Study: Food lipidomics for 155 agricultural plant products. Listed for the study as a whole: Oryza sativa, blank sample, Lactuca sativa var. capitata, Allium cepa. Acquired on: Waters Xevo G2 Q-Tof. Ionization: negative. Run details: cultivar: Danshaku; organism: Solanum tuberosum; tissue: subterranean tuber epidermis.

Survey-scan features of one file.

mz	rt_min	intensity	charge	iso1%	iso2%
692.445	4.14	1.2e2	-	-	-
485.292	4.14	1.2e2	-	-	-
793.547	4.14	4.8e2	-	-	-
136.053	4.14	2.5e2	-	-	-
854.519	4.15	4.2e2	1	41	-
799.556	4.15	3.0e2	-	-	-
697.477	4.16	3.2e2	-	-	-
870.549	4.16	2.8e2	-	-	-
727.505	4.16	1.8e2	-	-	-
1558.130	4.16	1.5e2	-	-	-
794.547	4.18	3.5e2	-	-	-
1562.115	4.18	2.0e2	-	-	-
180.838	4.19	4.4e2	-	-	-
842.584	4.19	2.9e2	-	-	-
142.881	4.19	1.8e2	-	-	-
846.570	4.19	1.8e2	-	-	-
814.441	4.21	3.4e2	-	-	-
148.052	4.21	1.7e2	-	-	-
939.550	4.21	1.6e2	-	-	-
1496.077	4.23	3.2e2	-	-	-
1408.964	4.23	1.1e2	-	-	-
782.482	4.24	2.3e2	-	-	-
938.524	4.24	1.9e2	-	-	-
1560.109	4.26	5.0e2	-	-	-
696.476	4.27	4.9e2	-	-	-
854.537	4.27	3.5e2	-	-	-
1562.148	4.27	1.3e2	-	-	-
109.044	4.29	2.8e2	-	-	-
159.977	4.29	1.8e2	-	-	-
111.009	4.29	1.3e2	-	-	-
615.461	4.30	5.2e2	-	-	-
121.042	4.30	2.0e2	-	-	-
795.523	4.30	1.7e2	-	-	-
964.641	4.31	3.3e2	-	-	-
299.201	4.31	3.0e2	-	-	-
672.479	4.31	2.5e2	-	-	-
917.527	4.31	1.6e2	-	-	-
825.548	4.32	3.9e2	-	-	-
854.520	4.32	3.8e2	-	-	-
871.563	4.32	3.0e2	-	-	-
916.547	4.32	2.7e2	-	-	-
197.811	4.32	1.8e2	-	-	-
904.537	4.33	2.0e2	-	-	-
144.887	4.34	3.0e2	-	-	-
142.883	4.34	2.6e2	-	-	-
692.446	4.34	1.9e2	-	-	-
219.845	4.34	1.4e2	-	-	-
697.483	4.35	3.0e2	-	-	-
846.566	4.35	2.0e2	-	-	-
107.026	4.35	1.6e2	-	-	-
820.554	4.35	5.2e2	-	-	-
1498.113	4.35	2.1e2	-	-	-
793.394	4.35	1.9e2	-	-	-
136.050	4.35	1.8e2	-	-	-
1525.099	4.36	4.2e2	-	-	-
838.500	4.36	2.5e2	-	-	-
855.532	4.36	2.4e2	-	-	-
1499.097	4.36	2.2e2	-	-	-
880.547	4.36	2.1e2	-	-	-
766.532	4.36	1.9e2	-	-	-
485.286	4.36	1.4e2	-	-	-
691.442	4.37	4.7e2	-	-	-
130.039	4.38	1.7e2	-	-	-
825.499	4.38	1.4e2	-	-	-
159.974	4.38	1.2e2	-	-	-
1524.110	4.39	3.2e2	-	-	-
735.460	4.39	2.7e2	-	-	-
791.516	4.39	2.1e2	-	-	-
1526.094	4.39	1.4e2	-	-	-
710.399	4.39	4.1e2	-	-	-
195.810	4.39	1.2e2	-	-	-
789.529	4.40	5.2e2	-	-	-
736.500	4.40	2.2e2	-	-	-
889.580	4.40	2.1e2	-	-	-
121.038	4.40	1.7e2	-	-	-
845.566	4.40	5.2e2	-	-	-
827.556	4.40	4.5e2	-	-	-
159.979	4.40	3.4e2	-	-	-
854.589	4.40	2.7e2	-	-	-
808.515	4.40	1.6e2	1	66	-
148.052	4.40	1.5e2	-	-	-
791.538	4.40	1.4e2	-	-	-
123.057	4.41	1.4e2	-	-	-
353.342	4.41	3.9e2	-	-	-
169.875	4.41	2.0e2	-	-	-
1042.628	4.41	1.3e2	-	-	-
135.044	4.42	2.7e2	-	-	-
412.398	4.42	2.3e2	-	-	-
119.026	4.42	1.6e2	-	-	-
197.803	4.42	1.5e2	-	-	-
713.510	4.42	2.8e2	-	-	-
137.007	4.42	2.0e2	-	-	-
896.569	4.42	3.4e2	-	-	-
824.550	4.42	3.0e2	-	-	-
821.542	4.42	2.6e2	-	-	-
473.363	4.42	2.3e2	-	-	-
672.473	4.43	5.0e2	-	-	-
982.618	4.43	4.1e2	-	-	-
778.557	4.43	2.3e2	-	-	-
191.021	4.43	2.3e2	-	-	-
1003.650	4.43	2.2e2	-	-	-
1031.677	4.43	1.5e2	-	-	-
1008.626	4.43	4.3e2	-	-	-
870.554	4.43	1.8e2	-	-	-
1041.608	4.44	5.0e2	-	-	-
880.537	4.44	3.9e2	-	-	-
670.434	4.44	3.5e2	-	-	-
1104.621	4.44	3.2e2	1	80	-
710.401	4.44	2.0e2	-	-	-
600.479	4.44	1.8e2	-	-	-
288.755	4.44	1.6e2	-	-	-
943.624	4.44	4.7e2	1	85	-
602.484	4.45	3.4e2	-	-	-
101.934	4.45	2.2e2	-	-	-
121.043	4.45	1.8e2	-	-	-
831.579	4.46	3.4e2	-	-	-
1057.620	4.46	3.6e2	-	-	-
219.850	4.46	1.8e2	-	-	-
197.812	4.46	1.6e2	-	-	-
844.592	4.46	1.5e2	-	-	-
717.532	4.47	5.5e2	-	-	-
728.531	4.47	3.0e2	-	-	-
1028.660	4.47	2.1e2	-	-	-
124.051	4.47	1.1e2	-	-	-
827.558	4.47	5.1e2	-	-	-
779.560	4.47	3.5e2	-	-	-
842.581	4.47	2.8e2	-	-	-
692.431	4.47	1.9e2	-	-	-
856.561	4.47	1.6e2	-	-	-
830.583	4.47	5.0e2	-	-	-
144.877	4.47	2.0e2	-	-	-
485.286	4.47	1.5e2	-	-	-
817.556	4.48	5.1e2	-	-	-
778.571	4.48	2.7e2	-	-	-
854.542	4.48	1.8e2	-	-	-
134.034	4.48	1.1e2	-	-	-
827.570	4.48	5.3e2	-	-	-
299.204	4.48	4.5e2	-	-	-
818.562	4.49	4.4e2	-	-	-
601.487	4.49	3.4e2	-	-	-
715.509	4.49	2.8e2	-	-	-
734.465	4.49	4.6e2	-	-	-
792.528	4.50	2.6e2	-	-	-
718.545	4.50	1.5e2	-	-	-
991.628	4.50	1.5e2	-	-	-
813.563	4.50	1.4e2	-	-	-
819.557	4.50	4.8e2	-	-	-
322.718	4.50	3.3e2	-	-	-
134.038	4.50	1.9e2	-	-	-
629.496	4.50	1.7e2	-	-	-
320.718	4.50	2.9e2	-	-	-
846.586	4.50	2.2e2	-	-	-
121.039	4.50	1.7e2	-	-	-
691.431	4.50	1.5e2	-	-	-
670.454	4.51	4.0e2	-	-	-
142.881	4.51	2.2e2	-	-	-
801.557	4.52	2.5e2	-	-	-
794.548	4.54	5.0e2	-	-	-
820.558	4.54	4.5e2	-	-	-
490.401	4.54	3.8e2	-	-	-
812.544	4.54	3.1e2	-	-	-
841.568	4.54	1.5e2	-	-	-
1260.747	4.55	2.1e2	-	-	-
827.592	4.55	1.7e2	-	-	-
870.574	4.57	4.0e2	-	-	-
754.544	4.57	2.0e2	-	-	-
219.853	4.58	5.6e2	-	-	-
824.548	4.58	2.7e2	-	-	-
879.546	4.58	1.5e2	-	-	-
840.530	4.59	3.5e2	-	-	-
601.477	4.59	2.7e2	-	-	-
123.057	4.60	1.5e2	-	-	-
842.477	4.61	4.9e2	1	36	-
1487.073	4.61	4.5e2	-	-	-
810.528	4.61	3.9e2	-	-	-
1015.683	4.61	2.7e2	-	-	-
800.518	4.62	3.3e2	-	-	-
1259.741	4.62	2.8e2	-	-	-
1487.105	4.62	2.4e2	-	-	-
136.050	4.63	1.5e2	-	-	-
1529.129	4.64	3.2e2	-	-	-
179.038	4.65	4.5e2	-	-	-
182.837	4.65	1.6e2	-	-	-
870.603	4.65	1.4e2	-	-	-
848.583	4.67	5.2e2	-	-	-
111.011	4.67	2.7e2	-	-	-
874.588	4.67	1.5e2	-	-	-
430.642	4.67	1.3e2	-	-	-
322.719	4.68	3.6e2	-	-	-
842.464	4.68	2.1e2	-	-	-
803.577	4.68	2.9e2	-	-	-
898.576	4.68	2.7e2	-	-	-
833.584	4.68	2.2e2	-	-	-
822.557	4.69	5.4e2	-	-	-
823.573	4.69	4.6e2	-	-	-
944.571	4.69	3.2e2	-	-	-
101.934	4.69	2.6e2	-	-	-
489.384	4.69	1.7e2	-	-	-
605.486	4.69	1.6e2	-	-	-
629.369	4.70	1.7e2	-	-	-
821.567	4.71	5.5e2	-	-	-
601.482	4.71	2.1e2	-	-	-
739.463	4.71	1.1e2	-	-	-
869.601	4.71	3.2e2	-	-	-
882.567	4.71	2.4e2	-	-	-
945.580	4.71	1.9e2	-	-	-
107.026	4.72	2.3e2	-	-	-
130.043	4.72	1.6e2	-	-	-
842.582	4.72	1.4e2	-	-	-
197.811	4.72	3.3e2	-	-	-
691.438	4.72	2.8e2	-	-	-
195.811	4.72	2.5e2	-	-	-
643.492	4.72	2.5e2	-	-	-
698.493	4.73	2.1e2	-	-	-
899.572	4.73	2.6e2	-	-	-
197.807	4.73	2.0e2	-	-	-
841.583	4.74	4.2e2	-	-	-
800.555	4.74	2.9e2	-	-	-
769.421	4.74	2.0e2	-	-	-
888.573	4.74	1.9e2	-	-	-
845.591	4.74	1.7e2	-	-	-
849.584	4.74	1.2e2	-	-	-
781.525	4.74	1.9e2	-	-	-
111.011	4.75	1.6e2	-	-	-
714.518	4.75	1.4e2	-	-	-
134.039	4.75	1.2e2	-	-	-
142.883	4.75	3.4e2	-	-	-
856.600	4.75	1.8e2	-	-	-
883.552	4.75	1.6e2	-	-	-
136.893	4.75	1.2e2	-	-	-
734.468	4.76	2.3e2	-	-	-
320.713	4.76	2.2e2	-	-	-
873.602	4.76	1.8e2	-	-	-
528.477	4.76	3.2e2	-	-	-
756.460	4.77	3.2e2	-	-	-
841.580	4.77	3.9e2	-	-	-
826.567	4.77	3.7e2	-	-	-
800.537	4.77	2.9e2	-	-	-
840.574	4.77	4.5e2	-	-	-
822.553	4.78	3.2e2	-	-	-
182.839	4.80	1.5e2	-	-	-
467.407	4.81	2.4e2	-	-	-
777.531	4.81	2.2e2	-	-	-
941.562	4.81	1.2e2	1	83	-
820.574	4.81	4.6e2	-	-	-
764.520	4.81	5.3e2	-	-	-
195.812	4.81	4.1e2	-	-	-
698.502	4.81	1.5e2	-	-	-
756.565	4.82	4.4e2	-	-	-
691.432	4.82	2.6e2	-	-	-
191.022	4.82	1.8e2	-	-	-
877.640	4.82	3.8e2	-	-	-
826.520	4.83	4.2e2	1	67	-
102.935	4.83	2.7e2	-	-	-
898.581	4.83	2.3e2	-	-	-
844.590	4.83	3.6e2	-	-	-
197.808	4.83	3.4e2	-	-	-
821.553	4.83	2.8e2	-	-	-
820.554	4.84	2.3e2	-	-	-
882.546	4.84	2.2e2	-	-	-
1034.670	4.84	1.9e2	-	-	-
847.594	4.85	5.0e2	-	-	-
854.530	4.85	1.8e2	-	-	-
199.805	4.85	1.2e2	-	-	-
138.020	4.85	3.4e2	-	-	-
844.574	4.85	2.0e2	-	-	-
694.436	4.86	5.4e2	-	-	-
757.564	4.86	2.7e2	-	-	-
159.975	4.86	1.4e2	-	-	-
739.463	4.86	1.4e2	-	-	-
160.053	4.86	1.2e2	-	-	-
816.570	4.86	3.4e2	-	-	-
1009.617	4.86	1.7e2	-	-	-
1018.673	4.87	5.0e2	-	-	-
136.054	4.87	2.2e2	-	-	-
124.052	4.87	2.1e2	-	-	-
1008.643	4.87	2.1e2	-	-	-
802.562	4.87	5.1e2	1	68	-
144.882	4.87	3.5e2	-	-	-
698.489	4.87	3.4e2	-	-	-
670.445	4.87	3.4e2	-	-	-
299.198	4.87	3.3e2	-	-	-
197.812	4.87	3.2e2	-	-	-
673.473	4.87	3.1e2	-	-	-
599.465	4.87	2.8e2	-	-	-
1034.668	4.87	1.9e2	-	-	-
134.036	4.87	1.3e2	-	-	-
758.469	4.88	3.4e2	-	-	-
756.552	4.88	3.3e2	-	-	-
742.538	4.88	2.9e2	-	-	-
744.557	4.88	2.6e2	-	-	-
777.540	4.88	2.5e2	-	-	-
806.585	4.89	4.6e2	-	-	-
844.594	4.89	4.1e2	-	-	-
601.474	4.89	2.9e2	-	-	-
159.980	4.89	2.6e2	-	-	-
144.924	4.89	1.2e2	-	-	-
756.453	4.90	4.5e2	-	-	-
763.504	4.90	3.5e2	-	-	-
820.575	4.90	1.7e2	-	-	-
1259.763	4.90	1.6e2	-	-	-
191.014	4.90	1.3e2	-	-	-
142.880	4.90	2.0e2	-	-	-
757.437	4.90	1.6e2	-	-	-
817.526	4.90	1.4e2	-	-	-
665.507	4.91	4.5e2	-	-	-
754.412	4.91	2.4e2	-	-	-
182.837	4.91	1.6e2	-	-	-
841.569	4.91	1.1e2	-	-	-
601.485	4.91	4.2e2	-	-	-
322.717	4.91	3.0e2	-	-	-
758.477	4.91	2.0e2	-	-	-
822.581	4.91	1.5e2	-	-	-
803.553	4.92	5.1e2	-	-	-
600.487	4.92	1.1e2	-	-	-
802.552	4.92	5.2e2	-	-	-
840.576	4.92	3.3e2	-	-	-
744.552	4.92	2.8e2	-	-	-
764.535	4.92	2.2e2	-	-	-
683.502	4.93	4.5e2	-	-	-
800.554	4.93	3.2e2	-	-	-
602.496	4.93	2.4e2	-	-	-
124.049	4.93	1.3e2	-	-	-
691.442	4.93	3.1e2	-	-	-
195.809	4.93	3.1e2	-	-	-
602.485	4.94	3.1e2	-	-	-
847.588	4.94	2.9e2	-	-	-
779.508	4.94	2.7e2	-	-	-
845.617	4.94	2.7e2	-	-	-
828.567	4.95	3.9e2	1	64	-
699.493	4.95	2.6e2	-	-	-
777.533	4.95	2.3e2	-	-	-
182.840	4.95	2.2e2	-	-	-
148.054	4.95	1.7e2	-	-	-
121.043	4.95	1.4e2	-	-	-
665.504	4.95	5.2e2	1	56	-
320.720	4.95	4.1e2	-	-	-
617.485	4.95	2.0e2	-	-	-
423.429	4.95	1.9e2	-	-	-
144.880	4.95	3.6e2	-	-	-
299.197	4.95	3.0e2	-	-	-
735.473	4.95	1.5e2	-	-	-
859.623	4.96	2.0e2	-	-	-
159.977	4.97	3.1e2	-	-	-
859.644	4.97	2.2e2	-	-	-
847.574	4.97	2.1e2	-	-	-
367.356	4.97	3.1e2	-	-	-
322.720	4.98	4.1e2	-	-	-
572.510	4.98	3.4e2	-	-	-
191.027	4.98	2.2e2	-	-	-
940.553	4.98	1.8e2	-	-	-
841.582	4.98	1.2e2	-	-	-
605.491	4.98	4.0e2	-	-	-
581.469	4.98	1.8e2	-	-	-
742.546	4.98	1.6e2	-	-	-
996.720	4.98	4.8e2	1	92	-
691.431	4.98	4.3e2	-	-	-
579.471	4.98	4.2e2	-	-	-
812.513	4.98	1.7e2	-	-	-
322.712	4.99	4.2e2	-	-	-
142.878	4.99	3.9e2	-	-	-
997.711	4.99	3.0e2	-	-	-
606.487	4.99	2.9e2	-	-	-
848.599	4.99	1.8e2	-	-	-
130.040	4.99	1.7e2	-	-	-
758.453	5.00	2.3e2	-	-	-
826.570	5.00	1.6e2	-	-	-
578.477	5.00	5.3e2	-	-	-
197.809	5.00	4.2e2	-	-	-
673.474	5.00	2.7e2	-	-	-
199.804	5.00	2.7e2	-	-	-
996.702	5.01	4.2e2	-	-	-
831.607	5.01	2.9e2	-	-	-
694.450	5.01	4.1e2	-	-	-
814.555	5.01	2.8e2	-	-	-
142.886	5.02	2.1e2	-	-	-
866.636	5.02	1.5e2	-	-	-
107.025	5.02	1.3e2	-	-	-
864.626	5.03	5.0e2	-	-	-
874.665	5.03	4.9e2	-	-	-
676.251	5.03	2.4e2	-	-	-
134.895	5.03	1.4e2	-	-	-
156.984	5.03	1.2e2	-	-	-
367.357	5.04	5.1e2	-	-	-
782.568	5.04	3.9e2	-	-	-
146.961	5.04	1.6e2	-	-	-
299.199	5.05	3.0e2	-	-	-
734.465	5.06	2.6e2	-	-	-
195.810	5.06	1.9e2	-	-	-
875.675	5.07	3.0e2	-	-	-
698.488	5.07	2.6e2	-	-	-
678.251	5.07	1.9e2	-	-	-
838.565	5.07	1.8e2	-	-	-
831.593	5.07	4.7e2	-	-	-
868.544	5.07	4.2e2	-	-	-
830.585	5.08	5.5e2	-	-	-
814.562	5.08	2.2e2	-	-	-
828.546	5.08	3.6e2	-	-	-
320.716	5.08	3.0e2	-	-	-
191.022	5.08	1.9e2	-	-	-
